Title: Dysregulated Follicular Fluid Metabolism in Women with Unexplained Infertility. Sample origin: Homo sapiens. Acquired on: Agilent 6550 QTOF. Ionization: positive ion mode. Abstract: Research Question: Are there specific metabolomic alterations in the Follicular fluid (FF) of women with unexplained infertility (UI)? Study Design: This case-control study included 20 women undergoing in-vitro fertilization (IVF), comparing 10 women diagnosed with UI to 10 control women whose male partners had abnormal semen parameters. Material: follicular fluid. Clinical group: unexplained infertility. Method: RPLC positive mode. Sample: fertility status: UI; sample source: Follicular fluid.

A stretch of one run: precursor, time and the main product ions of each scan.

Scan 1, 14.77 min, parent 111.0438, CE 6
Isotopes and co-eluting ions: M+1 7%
110.0369 ... 1
110.0557 ... 1
111.0433 ... 100
111.0774 ... 14
111.1172 ... 2

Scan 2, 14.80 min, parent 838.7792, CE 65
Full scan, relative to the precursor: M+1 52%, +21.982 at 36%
101.0586 ... 7
122.9858 ... 13
125.0002 ... 8
127.0983 ... 9
139.0744 ... 6
146.9804 ... 8
157.1093 ... 7
162.1313 ... 8
184.0723 ... 100
185.0754 ... 12
207.9997 ... 9
264.2681 ... 13
412.7153 ... 7
541.3579 ... 6

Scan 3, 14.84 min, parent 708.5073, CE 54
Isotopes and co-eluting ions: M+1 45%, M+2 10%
138.9041 ... 4
141.9827 ... 8
251.0423 ... 10
262.0490 ... 6
278.2823 ... 3
307.1055 ... 4
327.0772 ... 3
383.1399 ... 29
429.1495 ... 4
439.2000 ... 100
495.2613 ... 67
501.2029 ... 5
524.3077 ... 4
551.3187 ... 3

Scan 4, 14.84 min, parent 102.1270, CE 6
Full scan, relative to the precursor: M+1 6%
101.9496 ... 2
102.0481 ... 1
102.0903 ... 1
102.1266 ... 100

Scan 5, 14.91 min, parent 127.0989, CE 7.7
100.0324 ... 30
101.0564 ... 100
109.0043 ... 66

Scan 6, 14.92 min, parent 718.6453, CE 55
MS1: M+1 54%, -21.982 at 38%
105.0335 ... 53
105.0678 ... 42
110.1019 ... 75
114.0886 ... 100
123.1135 ... 48
128.1054 ... 44
140.1083 ... 38
202.1021 ... 80
214.1183 ... 41
219.1106 ... 42
310.2778 ... 81
336.1019 ... 39
514.1501 ... 48
684.5522 ... 66

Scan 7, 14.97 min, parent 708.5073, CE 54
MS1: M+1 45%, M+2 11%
109.1007 ... 3
155.1033 ... 4
184.0708 ... 4
185.0739 ... 5
251.0432 ... 6
282.0831 ... 6
327.0729 ... 36
332.2697 ... 6
361.2318 ... 4
366.0467 ... 4
383.1382 ... 20
439.1994 ... 100
495.2610 ... 46
551.3215 ... 7

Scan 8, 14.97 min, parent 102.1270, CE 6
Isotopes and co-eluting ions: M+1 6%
102.0446 ... 3
102.0580 ... 1
102.1266 ... 100
102.3826 ... 1

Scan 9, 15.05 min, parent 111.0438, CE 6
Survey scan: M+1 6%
110.0588 ... 1
110.9741 ... 2
111.0435 ... 100
111.0796 ... 5

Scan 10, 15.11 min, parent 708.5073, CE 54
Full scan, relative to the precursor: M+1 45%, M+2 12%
121.0626 ... 14
124.9989 ... 18
138.9044 ... 9
165.0694 ... 9
177.0520 ... 6
189.0415 ... 6
251.0447 ... 7
307.9568 ... 7
308.2169 ... 9
327.0771 ... 17
348.7520 ... 6
383.1375 ... 42
439.2011 ... 100
495.2601 ... 85

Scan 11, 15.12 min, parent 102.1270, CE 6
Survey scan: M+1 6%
102.0868 ... 1
102.1267 ... 100

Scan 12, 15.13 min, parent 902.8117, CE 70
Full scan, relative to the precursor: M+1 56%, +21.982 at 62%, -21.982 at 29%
109.1001 ... 40
159.0885 ... 59
161.1329 ... 100
184.0708 ... 44
236.0031 ... 37
239.0787 ... 57
248.8039 ... 67
264.2701 ... 44
282.0536 ... 44
283.0518 ... 66
330.8488 ... 40
368.1154 ... 54
504.3346 ... 86
505.3426 ... 40

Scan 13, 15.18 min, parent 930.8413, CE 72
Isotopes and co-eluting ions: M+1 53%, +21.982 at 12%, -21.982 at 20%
109.1001 ... 39
150.0959 ... 44
156.0981 ... 36
184.0713 ... 44
207.1986 ... 59
209.1636 ... 78
260.8110 ... 80
264.2732 ... 27
372.1554 ... 100
411.8880 ... 71
504.9526 ... 61
506.3544 ... 97
507.2248 ... 36
553.3104 ... 85

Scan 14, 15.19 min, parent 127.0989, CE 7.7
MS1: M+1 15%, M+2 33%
111.0072 ... 100

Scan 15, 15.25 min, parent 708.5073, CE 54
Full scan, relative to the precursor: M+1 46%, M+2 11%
115.0726 ... 16
121.0625 ... 6
135.1127 ... 6
184.0713 ... 16
217.0901 ... 8
251.0689 ... 9
261.1770 ... 7
279.9701 ... 11
327.0715 ... 6
383.1356 ... 38
439.1991 ... 100
495.1557 ... 6
495.2635 ... 94
551.3219 ... 14

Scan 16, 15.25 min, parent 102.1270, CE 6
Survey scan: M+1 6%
102.0448 ... 4
102.1269 ... 100

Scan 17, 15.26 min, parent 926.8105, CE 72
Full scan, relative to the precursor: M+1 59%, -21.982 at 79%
107.0829 ... 41
117.0687 ... 64
124.9986 ... 44
163.0087 ... 100
184.0708 ... 65
244.0150 ... 77
255.2281 ... 27
264.2700 ... 41
319.1634 ... 79
422.2382 ... 30
428.6581 ... 40
526.3272 ... 87
538.5660 ... 52
619.7810 ... 41

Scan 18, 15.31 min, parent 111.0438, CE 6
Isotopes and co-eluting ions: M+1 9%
109.0055 ... 2
111.0431 ... 100

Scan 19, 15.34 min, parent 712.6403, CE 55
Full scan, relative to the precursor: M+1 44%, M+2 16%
175.0762 ... 20
199.1428 ... 20
219.1690 ... 21
327.0784 ... 40
328.0750 ... 36
383.1373 ... 54
384.1417 ... 100
385.1463 ... 18
439.1980 ... 35
440.2061 ... 52
441.2060 ... 36
495.2694 ... 24
496.2632 ... 42
497.2666 ... 31

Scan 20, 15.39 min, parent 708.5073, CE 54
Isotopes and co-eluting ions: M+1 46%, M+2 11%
107.0510 ... 6
109.0659 ... 5
129.0690 ... 4
221.1259 ... 13
322.3313 ... 7
326.7390 ... 4
327.0779 ... 32
357.2252 ... 5
363.1717 ... 6
383.1365 ... 49
401.2484 ... 4
439.2001 ... 62
495.2632 ... 100
551.3233 ... 8

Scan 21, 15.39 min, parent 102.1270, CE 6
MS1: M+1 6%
102.0913 ... 12
102.1269 ... 100

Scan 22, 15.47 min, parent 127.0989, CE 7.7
109.0891 ... 42
112.0959 ... 100

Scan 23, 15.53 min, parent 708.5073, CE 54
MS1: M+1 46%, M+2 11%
129.0531 ... 8
133.1000 ... 11
139.0733 ... 12
144.0857 ... 8
186.0771 ... 9
251.0448 ... 10
265.1739 ... 8
284.2861 ... 9
292.3028 ... 10
327.0748 ... 30
327.7268 ... 10
383.1386 ... 83
439.1997 ... 96
495.2627 ... 100

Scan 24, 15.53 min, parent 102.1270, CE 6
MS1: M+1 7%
102.0905 ... 2
102.1264 ... 100

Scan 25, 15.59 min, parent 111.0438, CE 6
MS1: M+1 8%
110.0560 ... 1
111.0433 ... 100
111.0819 ... 8
111.0989 ... 7

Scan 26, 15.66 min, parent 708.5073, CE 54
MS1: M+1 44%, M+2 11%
121.0625 ... 8
137.0953 ... 8
161.1292 ... 12
233.2257 ... 6
251.0438 ... 9
307.1043 ... 8
327.0768 ... 15
329.8366 ... 7
383.1382 ... 29
404.7181 ... 7
439.2000 ... 88
495.2625 ... 100
540.2164 ... 11
551.3215 ... 8

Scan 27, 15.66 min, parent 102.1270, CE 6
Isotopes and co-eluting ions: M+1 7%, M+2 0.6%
102.0353 ... 2
102.0904 ... 2
102.1266 ... 100

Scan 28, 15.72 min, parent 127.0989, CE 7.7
111.0452 ... 100

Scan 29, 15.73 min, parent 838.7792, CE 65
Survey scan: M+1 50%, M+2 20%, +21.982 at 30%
105.0682 ... 7
121.1009 ... 12
124.9998 ... 24
127.1101 ... 12
138.1331 ... 12
146.9805 ... 13
184.0717 ... 100
232.0763 ... 7
279.2504 ... 9
300.2835 ... 8
311.0603 ... 7
366.7142 ... 10
373.1915 ... 8
484.2275 ... 7

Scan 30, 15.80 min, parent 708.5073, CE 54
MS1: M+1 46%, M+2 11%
102.0225 ... 5
102.1270 ... 10
104.0279 ... 4
219.1312 ... 3
282.2760 ... 5
327.0736 ... 17
383.1402 ... 39
398.3110 ... 3
414.3728 ... 3
439.2002 ... 100
463.1121 ... 5
495.2635 ... 49
527.7103 ... 5
662.4240 ... 3

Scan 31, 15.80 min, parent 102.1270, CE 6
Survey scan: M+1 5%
102.0762 ... 2
102.1274 ... 100

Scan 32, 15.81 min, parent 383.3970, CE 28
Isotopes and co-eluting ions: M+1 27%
109.1001 ... 49
112.0741 ... 100
130.0712 ... 55
135.1151 ... 69
138.0522 ... 50
157.0979 ... 39
191.1007 ... 83
191.1797 ... 43
195.0744 ... 65
196.8588 ... 82
233.0645 ... 85
266.1493 ... 73
281.1157 ... 51
319.0904 ... 65

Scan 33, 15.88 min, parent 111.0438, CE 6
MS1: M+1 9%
111.0433 ... 100
111.0787 ... 6
111.1139 ... 1

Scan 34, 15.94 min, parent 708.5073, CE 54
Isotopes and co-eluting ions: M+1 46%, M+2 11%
107.0833 ... 11
121.0627 ... 12
139.0718 ... 6
147.0795 ... 7
149.0950 ... 9
233.0601 ... 10
233.1899 ... 7
280.2961 ... 6
283.2585 ... 12
327.0738 ... 29
383.1376 ... 57
439.1997 ... 80
495.2588 ... 100
515.3608 ... 7

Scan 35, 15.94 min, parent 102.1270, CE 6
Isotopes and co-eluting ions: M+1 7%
102.1270 ... 100

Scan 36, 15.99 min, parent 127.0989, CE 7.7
109.0033 ... 39
111.0797 ... 100

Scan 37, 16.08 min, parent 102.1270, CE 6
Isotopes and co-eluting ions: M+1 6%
102.1266 ... 100

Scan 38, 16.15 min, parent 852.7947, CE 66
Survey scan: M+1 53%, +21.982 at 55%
102.1256 ... 87
110.0743 ... 59
123.1173 ... 76
126.0991 ... 72
141.0917 ... 100
146.9677 ... 83
146.9808 ... 100
163.1445 ... 96
227.1986 ... 59
274.1091 ... 60
282.1796 ... 72
283.2598 ... 67
378.6785 ... 60
422.2647 ... 67

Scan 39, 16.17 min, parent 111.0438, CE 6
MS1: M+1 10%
110.0588 ... 3
110.0954 ... 2
111.0436 ... 100
111.0908 ... 7

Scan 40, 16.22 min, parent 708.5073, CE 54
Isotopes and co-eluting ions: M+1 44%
105.1087 ... 9
125.0930 ... 9
184.0661 ... 6
187.0939 ... 9
189.0176 ... 9
238.9012 ... 5
251.0482 ... 9
327.0750 ... 35
383.1353 ... 74
439.1331 ... 6
439.1992 ... 93
495.2628 ... 100
528.8501 ... 7
551.3298 ... 15

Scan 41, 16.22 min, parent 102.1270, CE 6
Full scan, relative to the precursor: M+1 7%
101.0584 ... 2
101.0763 ... 2
102.0443 ... 1
102.1265 ... 100

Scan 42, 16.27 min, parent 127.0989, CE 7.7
102.0446 ... 9
109.0023 ... 100
111.0402 ... 46

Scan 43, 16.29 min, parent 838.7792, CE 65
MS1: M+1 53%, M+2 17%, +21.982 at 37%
123.1173 ... 12
135.1125 ... 10
146.9804 ... 10
156.1021 ... 13
168.1302 ... 10
184.0712 ... 100
185.0775 ... 10
194.0357 ... 11
206.8187 ... 14
246.1471 ... 10
312.7518 ... 17
454.7698 ... 14
642.2547 ... 9
722.3926 ... 13

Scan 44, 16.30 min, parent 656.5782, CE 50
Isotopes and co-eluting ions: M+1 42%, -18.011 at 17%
109.1001 ... 27
111.1151 ... 27
146.0404 ... 33
150.0544 ... 26
254.8196 ... 22
258.0678 ... 36
282.2752 ... 76
283.2785 ... 100
298.3065 ... 25
308.2903 ... 39
310.3052 ... 51
326.7337 ... 37
372.3839 ... 44
450.2962 ... 22

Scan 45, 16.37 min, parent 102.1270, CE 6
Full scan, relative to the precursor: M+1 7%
102.0905 ... 4
102.1269 ... 100
102.4918 ... 1

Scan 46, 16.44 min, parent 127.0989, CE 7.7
126.0912 ... 100
126.1382 ... 37
127.0132 ... 21
127.0733 ... 96

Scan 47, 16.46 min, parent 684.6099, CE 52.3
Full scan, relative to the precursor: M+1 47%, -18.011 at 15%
102.0627 ... 53
104.1062 ... 50
106.0838 ... 57
114.8934 ... 48
123.0788 ... 100
161.1302 ... 90
169.1597 ... 72
192.8447 ... 59
205.1884 ... 52
210.2189 ... 53
243.1186 ... 73
264.2645 ... 77
310.7585 ... 70
331.2100 ... 61

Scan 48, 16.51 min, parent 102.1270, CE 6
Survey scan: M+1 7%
102.1271 ... 100
102.3086 ... 1

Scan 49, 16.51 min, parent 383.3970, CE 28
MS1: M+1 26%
107.0834 ... 100
112.1107 ... 42
114.0892 ... 79
149.0400 ... 44
168.1125 ... 30
183.1178 ... 74
189.0559 ... 51
210.1090 ... 54
237.1226 ... 60
247.0984 ... 33
273.0722 ... 49
293.0447 ... 70
313.0634 ... 50
353.2408 ... 43

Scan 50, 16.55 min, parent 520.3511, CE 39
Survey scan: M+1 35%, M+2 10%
117.0567 ... 16
131.0481 ... 21
167.1456 ... 14
251.0454 ... 84
281.2959 ... 32
283.8080 ... 16
307.1090 ... 100
313.2682 ... 17
336.0764 ... 16
345.1388 ... 16
363.1707 ... 31
409.1718 ... 15
493.8162 ... 15
518.3677 ... 18

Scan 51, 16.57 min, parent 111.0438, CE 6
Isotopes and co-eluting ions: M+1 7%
110.0574 ... 6
111.0193 ... 4
111.0434 ... 100
111.0801 ... 9

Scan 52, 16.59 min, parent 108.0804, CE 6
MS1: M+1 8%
106.0624 ... 5
108.0798 ... 100

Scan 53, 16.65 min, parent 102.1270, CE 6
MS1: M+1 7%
102.0443 ... 1
102.0927 ... 1
102.1269 ... 100

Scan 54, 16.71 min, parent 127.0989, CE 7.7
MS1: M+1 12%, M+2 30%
127.0158 ... 21
127.0717 ... 100
127.0943 ... 27

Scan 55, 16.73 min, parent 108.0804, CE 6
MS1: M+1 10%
107.0437 ... 1
107.0698 ... 3
108.0805 ... 100

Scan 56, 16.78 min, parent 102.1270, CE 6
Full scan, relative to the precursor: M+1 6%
102.0905 ... 5
102.1268 ... 100
102.2420 ... 1

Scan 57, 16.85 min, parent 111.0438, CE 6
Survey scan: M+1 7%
110.0588 ... 3
111.0435 ... 100
111.0783 ... 2
111.0918 ... 2

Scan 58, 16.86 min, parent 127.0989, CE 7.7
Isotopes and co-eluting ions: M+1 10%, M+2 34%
101.0584 ... 78
112.0998 ... 100

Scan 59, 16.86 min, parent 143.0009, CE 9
103.0532 ... 75
111.0443 ... 92
128.0620 ... 33
142.9995 ... 100

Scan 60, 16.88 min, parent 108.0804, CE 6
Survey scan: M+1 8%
106.0657 ... 2
108.0807 ... 100
